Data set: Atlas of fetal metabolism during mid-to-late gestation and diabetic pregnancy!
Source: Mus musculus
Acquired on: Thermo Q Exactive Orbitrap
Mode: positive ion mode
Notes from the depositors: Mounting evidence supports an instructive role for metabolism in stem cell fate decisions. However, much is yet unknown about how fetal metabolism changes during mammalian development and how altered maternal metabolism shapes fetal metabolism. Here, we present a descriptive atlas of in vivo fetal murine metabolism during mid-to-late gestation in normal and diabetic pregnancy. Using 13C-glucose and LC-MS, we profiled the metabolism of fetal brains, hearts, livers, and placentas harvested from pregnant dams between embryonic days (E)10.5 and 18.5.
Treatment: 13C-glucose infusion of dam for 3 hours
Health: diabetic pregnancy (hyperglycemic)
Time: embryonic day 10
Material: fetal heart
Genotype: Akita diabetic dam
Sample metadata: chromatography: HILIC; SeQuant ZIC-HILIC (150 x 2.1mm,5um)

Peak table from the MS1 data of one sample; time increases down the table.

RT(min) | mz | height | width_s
11.29 | 180.904 | 8.7e3 | 73
11.29 | 205.004 | 8.4e3 | 79
11.29 | 216.066 | 8.1e3 | 96
11.29 | 197.153 | 7.3e3 | 409
11.29 | 204.160 | 6.6e3 | 45
11.29 | 216.159 | 6.3e3 | 66
11.35 | 218.984 | 4.9e4 | 86
11.35 | 354.035 | 3.1e4 | 69
11.35 | 236.073 | 2.0e4 | 113
11.35 | 201.973 | 1.5e4 | 86
11.35 | 244.033 | 1.3e4 | 86
11.35 | 319.898 | 9.7e3 | 69
11.35 | 303.920 | 8.4e3 | 69
11.35 | 405.199 | 7.4e3 | 69
11.35 | 115.095 | 6.2e3 | 92
11.35 | 277.967 | 5.6e3 | 45
11.41 | 369.249 | 3.1e5 | 24
11.41 | 185.128 | 6.3e4 | 28
11.41 | 199.990 | 1.1e4 | 86
11.41 | 240.171 | 8.5e3 | 56
11.41 | 186.912 | 6.7e3 | 21
11.47 | 216.196 | 6.4e3 | 70
11.47 | 231.143 | 6.0e3 | 73
11.47 | 138.066 | 5.8e3 | 38
11.53 | 189.135 | 3.6e5 | 24
11.53 | 357.249 | 1.9e5 | 28
11.53 | 179.128 | 3.9e4 | 24
11.53 | 137.132 | 5.8e3 | 66
11.53 | 163.033 | 5.7e3 | 45
11.53 | 255.232 | 5.4e3 | 66
11.53 | 166.144 | 5.0e3 | 55
11.58 | 212.174 | 3.3e4 | 55
11.58 | 185.019 | 1.0e4 | 17
11.58 | 270.181 | 1.0e4 | 86
11.64 | 598.067 | 1.7e5 | 17
11.64 | 164.128 | 9.5e4 | 31
11.64 | 604.087 | 8.7e4 | 17
11.64 | 601.077 | 5.2e4 | 17
11.64 | 603.023 | 5.0e4 | 17
11.64 | 405.009 | 4.6e4 | 17
11.64 | 372.215 | 3.3e4 | 21
11.64 | 609.043 | 2.7e4 | 17
11.64 | 603.084 | 2.7e4 | 17
11.64 | 261.121 | 2.4e4 | 90
11.64 | 422.035 | 2.4e4 | 17
11.64 | 183.110 | 2.2e4 | 21
11.64 | 342.201 | 2.0e4 | 75
11.64 | 625.005 | 1.7e4 | 17
11.64 | 606.033 | 1.6e4 | 17
11.64 | 605.030 | 1.6e4 | 17
11.64 | 281.087 | 1.3e4 | 21
11.64 | 631.024 | 7.1e3 | 14
11.64 | 104.074 | 6.8e3 | 49
11.64 | 171.120 | 6.8e3 | 99
11.64 | 137.025 | 6.0e3 | 86
11.64 | 213.148 | 4.8e3 | 35
11.70 | 212.178 | 7.1e4 | 14
11.70 | 243.158 | 9.6e3 | 28
11.70 | 221.017 | 8.7e3 | 83
11.70 | 299.949 | 8.2e3 | 73
11.70 | 232.190 | 6.7e3 | 42
11.70 | 104.099 | 6.7e3 | 35
11.70 | 200.184 | 6.5e3 | 428
11.70 | 205.118 | 6.5e3 | 49
11.70 | 120.972 | 6.0e3 | 45
11.70 | 143.070 | 6.0e3 | 97
11.70 | 168.946 | 5.9e3 | 21
11.76 | 217.950 | 2.7e4 | 86
11.76 | 242.999 | 1.4e4 | 83
11.76 | 196.118 | 1.0e4 | 140
11.76 | 523.997 | 8.7e3 | 24
11.76 | 275.091 | 8.2e3 | 63
11.76 | 86.097 | 7.8e3 | 42
11.76 | 286.201 | 4.8e3 | 70
11.81 | 212.127 | 9.4e4 | 100
11.81 | 254.161 | 2.0e4 | 45
11.81 | 144.927 | 7.2e3 | 52
11.81 | 162.929 | 6.2e3 | 52
11.81 | 128.082 | 6.2e3 | 52
11.87 | 212.019 | 7.9e4 | 21
11.87 | 234.000 | 3.9e4 | 21
11.87 | 128.954 | 1.9e4 | 80
11.87 | 212.069 | 1.8e4 | 58
11.87 | 223.954 | 1.3e4 | 80
11.87 | 487.212 | 1.2e4 | 21
11.87 | 239.932 | 1.1e4 | 76
11.87 | 256.059 | 1.1e4 | 76
11.87 | 219.983 | 9.7e3 | 52
11.87 | 122.006 | 9.7e3 | 76
11.87 | 291.068 | 7.7e3 | 86
11.87 | 186.912 | 5.6e3 | 14
11.87 | 213.185 | 5.4e3 | 59
11.93 | 325.160 | 3.4e4 | 28
11.93 | 212.118 | 2.7e4 | 24
11.93 | 229.045 | 1.6e4 | 24
11.93 | 297.961 | 9.7e3 | 38
11.93 | 246.922 | 9.3e3 | 28
11.93 | 197.017 | 8.6e3 | 76
11.93 | 347.142 | 8.3e3 | 18
11.93 | 203.956 | 7.1e3 | 49
